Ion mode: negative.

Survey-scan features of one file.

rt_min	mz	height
4.17	117.932	1.1e1
4.17	660.637	8.1e0
4.19	447.055	1.9e1
4.19	115.921	1.7e1
4.19	194.018	2.0e1
4.19	134.035	1.8e1
4.19	143.955	4.1e0
4.20	736.023	2.5e1
4.20	441.979	2.4e1
4.20	423.982	2.1e1
4.20	241.039	2.1e1
4.20	164.009	1.8e1
4.20	717.033	1.8e1
4.20	779.272	1.5e1
4.21	179.035	3.3e1
4.21	165.053	2.0e1
4.21	103.917	1.0e1
4.22	358.031	9.1e0
4.22	118.998	6.1e0
4.22	427.019	6.1e0
4.23	102.950	2.4e1
4.24	477.064	2.6e1
4.24	573.237	9.1e0
4.25	181.011	9.1e0
4.25	1372.318	6.1e0
4.25	112.982	4.1e0
4.25	519.173	2.6e1
4.25	651.105	1.5e1
4.27	648.156	2.6e1
4.27	207.027	2.0e1
4.27	725.207	1.3e1
4.28	161.044	3.8e1
4.29	610.158	3.9e1
4.29	916.286	2.7e1
4.29	113.023	2.6e1
4.29	777.244	2.1e1
4.30	1341.326	1.1e1
4.30	871.346	1.4e1
4.30	336.058	1.2e1
4.30	190.929	8.1e0
4.31	657.167	3.9e1
4.31	117.930	9.1e0
4.33	1362.368	1.2e1
4.34	1342.308	5.1e0
4.35	137.007	3.7e1
4.35	756.234	2.1e1
4.35	117.935	6.6e0
4.36	943.343	2.7e1
4.36	101.940	6.1e0
4.37	441.284	2.4e1
4.37	592.163	1.8e1
4.37	118.994	8.1e0
4.37	112.984	5.1e0
4.38	792.125	3.0e0
4.39	829.302	8.3e0
4.40	385.185	3.3e1
4.40	431.190	1.9e1
4.40	145.930	8.1e0
4.41	697.204	4.3e1
4.41	174.878	1.1e1
4.43	767.170	3.8e1
4.43	768.162	1.4e1
4.44	137.011	3.5e1
4.44	740.213	2.7e1
4.44	103.922	1.2e1
4.44	100.935	9.7e0
4.46	183.016	1.4e1
4.46	134.988	1.3e1
4.46	367.174	1.3e1
4.46	648.170	8.6e0
4.47	814.323	3.5e1
4.47	829.321	3.0e1
4.48	173.872	1.3e1
4.48	103.918	1.0e1
4.51	1014.046	4.4e1
4.51	532.977	3.9e1
4.52	332.015	3.4e1
4.52	1010.050	2.9e1
4.52	571.994	2.7e1
4.52	519.039	2.4e1
4.52	580.989	2.3e1
4.52	545.055	2.1e1
4.52	1026.290	1.9e1
4.52	1013.050	3.9e1
4.52	259.015	3.4e1
4.52	957.135	3.1e1
4.52	982.105	3.0e1
4.52	550.980	2.9e1
4.52	154.054	2.9e1
4.52	195.977	2.3e1
4.52	285.005	2.2e1
4.52	692.917	1.7e1
4.52	479.693	1.5e1
4.52	311.929	1.2e1
4.52	600.106	9.9e0
4.53	525.048	3.7e1
4.53	465.080	3.4e1
4.53	552.989	9.1e0
4.54	739.208	3.4e1
4.55	512.046	1.6e1
